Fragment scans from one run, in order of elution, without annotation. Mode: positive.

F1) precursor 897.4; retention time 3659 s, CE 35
strong at m/z 669.4, 798.5, 869.5.
weak at m/z 880.6.

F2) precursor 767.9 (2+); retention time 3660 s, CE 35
strong at m/z 636.5, 674.5, 683.0, 893.6, 1006.6, 1135.6, 1236.8, 1289.7, 1388.8.
medium at m/z 504.2, 511.2, 529.3, 618.8, 619.5, 624.4, 642.5, 648.6, 665.3, 673.8, 732.7, 747.4, 749.8, 750.7, 759.0, 899.6, 1007.7, 1190.6.
weak at m/z 246.2, 557.8, 748.7, 894.7, 991.6, 1218.7, 1237.7, 1364.6, 1389.8.

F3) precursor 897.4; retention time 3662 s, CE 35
strong at m/z 669.5, 798.5, 869.6.
weak at m/z 879.5, 880.6.

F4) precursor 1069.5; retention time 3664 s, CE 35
strong at m/z 1025.6, 1041.7, 1051.6.
medium at m/z 669.5, 997.7, 998.7, 1052.6.
weak at m/z 798.6, 940.8, 954.8, 980.7, 1023.7, 1034.7.

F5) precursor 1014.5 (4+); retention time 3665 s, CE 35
strong at m/z 669.5, 996.7, 1069.6, 1168.8, 1195.1, 1195.7, 1233.4, 1234.2, 1238.7, 1239.3, 1271.3, 1272.1, 1294.1, 1294.9, 1303.1, 1304.3, 1352.6, 1353.4, 1387.8, 1388.6, 1444.5, 1445.4.
medium at m/z 526.4, 584.9, 798.5, 931.2, 948.6, 963.4, 994.9, 998.8, 1070.7, 1123.8, 1265.7, 1285.4, 1343.3, 1379.2.

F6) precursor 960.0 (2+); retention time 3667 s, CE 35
strong at m/z 765.5, 874.2, 893.6, 916.7, 923.5, 932.8, 938.4, 939.2, 944.7, 945.3, 1006.6, 1236.8, 1346.7, 1364.8, 1464.0, 1534.7.
medium at m/z 438.4, 768.2, 824.7, 895.6, 902.1, 910.7, 911.5, 913.6, 917.5, 942.5, 947.3, 948.0, 1008.6, 1026.6, 1097.0, 1104.4, 1135.8, 1218.7, 1347.9, 1420.4.

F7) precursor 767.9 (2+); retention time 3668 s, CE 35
strong at m/z 619.1, 636.4, 673.9, 674.6, 682.9, 747.4, 750.6, 759.0, 893.6, 1006.6, 1236.8, 1289.6, 1388.8.
medium at m/z 246.3, 504.0, 511.3, 624.4, 642.4, 648.4, 665.0, 665.6, 732.7, 748.6, 749.5, 860.6, 894.6, 899.5, 991.7, 1007.7, 1135.8, 1136.8, 1190.5, 1218.8, 1237.8, 1290.8, 1389.8.

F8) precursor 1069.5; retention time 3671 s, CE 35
strong at m/z 669.4, 1025.7, 1041.7, 1051.7.
medium at m/z 997.7, 998.6, 1025.0, 1052.7.
weak at m/z 798.6, 940.6, 954.7, 980.6, 1007.7, 1023.6.

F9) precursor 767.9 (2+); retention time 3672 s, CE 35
strong at m/z 619.1, 636.5, 673.9, 674.6, 683.0, 747.4, 893.6, 1006.7, 1135.7, 1236.6, 1289.7, 1388.8.
medium at m/z 246.3, 511.4, 624.3, 642.4, 648.3, 664.9, 665.6, 748.5, 749.5, 750.5, 759.0, 894.6, 899.6, 1007.7, 1190.8, 1237.7, 1290.7, 1389.9.
weak at m/z 529.2, 733.1, 746.0, 881.6, 1136.7, 1347.8.

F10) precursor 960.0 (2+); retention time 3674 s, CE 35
strong at m/z 910.8, 916.7, 917.4, 938.2, 939.0, 945.0, 1006.6, 1236.7, 1348.0, 1364.8, 1463.8.
medium at m/z 456.3, 636.5, 642.5, 765.5, 767.9, 824.6, 874.1, 893.1, 893.8, 895.7, 922.9, 927.3, 930.1, 932.3, 933.3, 942.3, 947.7, 1026.6, 1045.3, 1135.9, 1218.5, 1283.7, 1347.0, 1534.9, 1673.8.

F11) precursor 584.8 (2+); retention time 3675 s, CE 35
strong at m/z 343.2, 483.3, 526.3, 535.3, 566.6, 575.9, 614.4, 769.3, 826.6, 1051.7.
medium at m/z 327.2, 442.4, 456.2, 484.3, 513.6, 517.3, 554.6, 555.4, 567.4, 571.0, 669.5, 713.5, 809.4, 957.7, 1069.6.
weak at m/z 439.2, 499.8, 527.0, 534.4, 541.5, 562.1, 576.8, 615.5, 727.5, 798.5, 842.5.

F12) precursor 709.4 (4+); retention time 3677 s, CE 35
strong at m/z 526.6, 535.3, 584.8, 585.6, 641.4, 642.1, 676.9, 691.2, 740.5, 741.4, 776.0, 776.8, 832.8, 833.9, 863.1, 882.0, 882.9, 896.0, 896.7.
medium at m/z 450.1, 499.8, 536.1, 575.8, 576.7, 627.7, 645.8, 677.7, 692.4, 742.2, 775.4, 777.6, 831.9, 883.8, 897.5, 968.1, 968.9.

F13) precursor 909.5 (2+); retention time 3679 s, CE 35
strong at m/z 765.5, 768.2, 824.6, 1006.6, 1037.8, 1038.7, 1236.7, 1364.9.
medium at m/z 355.2, 674.3, 732.7, 743.3, 759.3, 760.5, 761.5, 778.3, 779.5, 812.5, 845.7, 890.8, 891.6, 893.6, 1039.8, 1090.7, 1135.8, 1182.8, 1218.5, 1237.9, 1325.8, 1346.9, 1347.8, 1463.9, 1534.9, 1572.9, 1672.1.
weak at m/z 699.4.

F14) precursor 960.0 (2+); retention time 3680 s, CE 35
strong at m/z 636.4, 765.4, 766.4, 767.9, 824.9, 874.3, 893.6, 915.0, 917.2, 933.5, 938.6, 939.4, 942.3, 945.1, 945.7, 1006.7, 1135.7, 1236.7, 1237.7, 1283.8, 1346.8, 1347.7, 1364.8, 1365.8, 1463.9, 1465.0, 1534.9, 1673.9.
medium at m/z 555.3, 747.4, 788.1, 895.8, 1026.6, 1218.7, 1348.8, 1773.1.

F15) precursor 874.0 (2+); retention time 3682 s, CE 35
strong at m/z 636.5, 674.3, 732.7, 765.5, 768.1, 854.6, 855.5, 893.7, 1006.5, 1007.8, 1135.7, 1236.7, 1347.9, 1364.8, 1501.9.
medium at m/z 284.1, 723.5, 747.5, 759.2, 824.6, 836.6, 856.5, 893.1, 991.6, 1111.8, 1136.7, 1218.7, 1237.7, 1271.8, 1346.8, 1365.9, 1402.7, 1503.1, 1534.8, 1600.9, 1602.0.

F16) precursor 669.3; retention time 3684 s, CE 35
strong at m/z 597.5, 652.5.
medium at m/z 327.2, 343.2, 466.5, 554.4, 571.4, 641.6, 651.6.
weak at m/z 326.3, 394.2, 441.3, 457.5, 458.5, 465.9, 483.3, 553.4, 567.6, 609.4, 610.4, 623.8, 624.5, 625.4, 627.4, 634.5, 635.5, 639.5, 650.6.

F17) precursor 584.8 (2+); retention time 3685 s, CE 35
strong at m/z 343.2, 483.3, 526.3, 535.3, 566.7, 571.0, 575.9, 614.4, 769.7.
medium at m/z 327.2, 442.4, 484.4, 513.3, 517.5, 538.4, 548.9, 555.4, 567.6, 615.6, 713.5, 808.3, 809.4, 826.4, 842.7, 957.6, 1051.6, 1069.6.
weak at m/z 212.0, 456.4, 490.6, 492.2, 561.8, 733.8, 827.4, 897.4, 968.7.

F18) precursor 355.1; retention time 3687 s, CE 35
strong at m/z 267.0.
medium at m/z 285.0.
weak at m/z 327.2, 339.0.

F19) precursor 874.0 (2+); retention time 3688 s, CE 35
strong at m/z 636.4, 732.5, 765.5, 768.2, 893.5, 1006.7, 1135.8, 1236.7, 1348.0, 1364.9, 1501.9.
medium at m/z 648.5, 674.1, 683.2, 723.5, 733.1, 741.4, 747.5, 758.9, 761.5, 824.7, 828.4, 854.4, 855.6, 856.6, 1090.7, 1111.6, 1136.9, 1218.8, 1237.8, 1347.0, 1365.9, 1402.6, 1502.8, 1600.9, 1602.0.

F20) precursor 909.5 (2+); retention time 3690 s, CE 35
strong at m/z 355.3, 636.5, 674.3, 765.5, 768.0, 824.9, 845.5, 893.6, 894.7, 1006.8, 1037.7, 1038.7, 1039.8, 1135.6, 1182.7, 1236.7, 1237.8, 1347.8, 1348.9, 1364.7, 1463.9, 1573.0.
medium at m/z 683.1, 743.2, 761.4, 762.5, 891.7, 925.5, 1007.9, 1136.7, 1218.8, 1346.9, 1366.0, 1465.0, 1671.8, 1672.9.

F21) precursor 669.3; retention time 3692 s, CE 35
strong at m/z 343.3, 597.5, 652.4.
medium at m/z 327.1, 466.3, 554.5, 571.5, 624.5, 639.5, 641.5, 651.4.
weak at m/z 309.2, 315.4, 326.1, 394.3, 457.4, 458.4, 530.5, 553.3, 582.2, 608.5, 609.7, 623.1, 627.5, 634.4, 635.4, 647.5, 650.6, 659.7.

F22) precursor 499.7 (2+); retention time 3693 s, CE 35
strong at m/z 314.2, 482.1, 491.0, 798.5.
medium at m/z 312.2, 327.1, 343.3, 440.2, 444.3, 456.3, 480.9, 485.9, 543.4, 669.4, 787.5.
weak at m/z 201.1, 212.1, 313.3, 344.5, 399.8, 432.5, 439.3, 441.2, 449.3, 450.3, 453.0, 457.2, 483.3, 555.5, 639.5, 656.2, 670.6, 672.5, 799.5, 879.3, 899.4.

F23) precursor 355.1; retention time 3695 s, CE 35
strong at m/z 267.0.
medium at m/z 284.9.
weak at m/z 337.1, 339.0.

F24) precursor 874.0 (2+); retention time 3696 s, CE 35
strong at m/z 636.6, 674.5, 723.7, 732.5, 733.1, 747.4, 765.6, 767.8, 768.6, 824.8, 855.7, 856.6, 893.5, 1006.6, 1007.6, 1135.7, 1136.8, 1236.8, 1237.7, 1347.7, 1366.1, 1502.0.
medium at m/z 683.1, 695.5, 702.2, 741.2, 759.7, 761.5, 792.2, 837.5, 838.3, 843.8, 854.5, 860.6, 865.0, 1364.5.

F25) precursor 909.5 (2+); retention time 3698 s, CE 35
strong at m/z 891.9, 893.4, 1038.5, 1039.7.
medium at m/z 647.4, 674.8, 675.6, 759.8, 760.7, 761.7, 762.5, 778.3, 779.6, 824.7, 846.0, 863.5, 881.3, 886.4, 890.7, 945.5, 1003.9, 1011.0, 1040.7, 1095.6, 1099.4, 1135.6, 1152.0, 1236.7, 1364.7, 1463.7.
weak at m/z 648.3, 665.4, 699.8, 768.0, 1007.7, 1347.6.

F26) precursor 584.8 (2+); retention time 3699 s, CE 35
strong at m/z 566.8.
medium at m/z 524.9, 525.9, 526.6, 537.9.
weak at m/z 211.9, 343.3, 438.2, 479.2, 484.5, 491.9, 512.6, 517.0, 521.2, 522.3, 535.4, 538.7, 539.5, 540.5, 541.5, 542.7, 543.9, 548.8, 556.4, 557.1, 564.7, 565.6, 576.0, 584.8, 756.1, 769.5, 826.7, 1069.7.

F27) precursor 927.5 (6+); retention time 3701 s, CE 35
strong at m/z 729.8, 758.6, 780.5, 800.3, 808.6, 838.5, 849.9, 863.1, 865.1, 867.9, 875.0, 904.2, 909.1, 910.1, 911.5, 914.1, 972.9, 990.4, 991.7, 996.7, 1001.5, 1049.6, 1054.0, 1110.7, 1124.7, 1138.3, 1139.1, 1144.5, 1157.9, 1179.8, 1182.4, 1313.4.
medium at m/z 771.2, 876.2, 913.0, 1214.2.

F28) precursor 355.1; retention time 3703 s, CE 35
strong at m/z 267.0.
medium at m/z 284.9.
weak at m/z 337.1, 339.2.

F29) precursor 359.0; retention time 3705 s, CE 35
strong at m/z 341.1.
medium at m/z 269.1, 270.1, 271.1, 327.1.
weak at m/z 268.1, 340.2, 342.1, 343.2, 358.9.

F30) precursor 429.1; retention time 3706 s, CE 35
strong at m/z 341.1.
medium at m/z 358.8.
weak at m/z 319.0, 410.4, 411.1.

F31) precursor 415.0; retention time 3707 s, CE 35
strong at m/z 327.0.
medium at m/z 344.9.
weak at m/z 344.1, 396.4, 397.1, 399.2.

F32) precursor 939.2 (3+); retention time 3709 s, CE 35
strong at m/z 535.2, 636.6, 665.4, 669.4, 765.6, 824.7, 825.7, 841.7, 893.4, 894.4, 920.7, 925.3, 998.4, 1007.6, 1017.5, 1030.6, 1065.8, 1074.5, 1091.2, 1125.9, 1135.6, 1168.9, 1170.8, 1171.9, 1236.7, 1237.8, 1282.0, 1282.9, 1287.0, 1335.9, 1336.5, 1352.9, 1354.1, 1365.0, 1451.8, 1649.0.

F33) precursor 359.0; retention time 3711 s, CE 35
strong at m/z 341.0.
medium at m/z 269.0, 270.1, 327.1.
weak at m/z 268.1, 271.2, 287.1, 288.1, 342.0, 343.1, 345.0, 349.8.

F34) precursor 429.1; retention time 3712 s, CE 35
strong at m/z 341.0.
weak at m/z 319.0, 358.4, 359.0, 411.0.

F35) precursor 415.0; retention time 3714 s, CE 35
strong at m/z 327.0.
medium at m/z 344.9.
weak at m/z 396.3, 397.1, 399.2.

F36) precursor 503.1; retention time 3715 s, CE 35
strong at m/z 281.1, 415.1.
medium at m/z 341.1, 484.7.
weak at m/z 221.1, 298.7, 456.8, 485.6.

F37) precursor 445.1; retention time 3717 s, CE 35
strong at m/z 429.1.
medium at m/z 341.1, 427.0.
weak at m/z 385.9.

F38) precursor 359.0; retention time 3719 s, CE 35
strong at m/z 341.1.
medium at m/z 269.1, 270.2, 326.9.
weak at m/z 268.1, 271.0, 287.8, 342.1, 343.0, 358.9.

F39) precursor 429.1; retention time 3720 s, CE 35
strong at m/z 341.1.
medium at m/z 358.7.
weak at m/z 319.0, 411.1.

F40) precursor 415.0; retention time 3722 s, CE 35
strong at m/z 327.0.
medium at m/z 344.7.
weak at m/z 396.2, 397.1, 399.1.

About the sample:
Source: Homo sapiens
Instrument: Thermo LTQ XL
Study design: In-gel proteomic characterization of pooled exercise-induced sweat to deepen coverage of the sweat protein content. Pooled sweat was separated on two SDS-PAGE gels with different loading (peptide-based vs protein-based), and gel slices were analysed.
Material: sweat
Method: gel loaded with 2ug_Protein
Treatment: exercise on treadmill
Fraction: gel slice J
Data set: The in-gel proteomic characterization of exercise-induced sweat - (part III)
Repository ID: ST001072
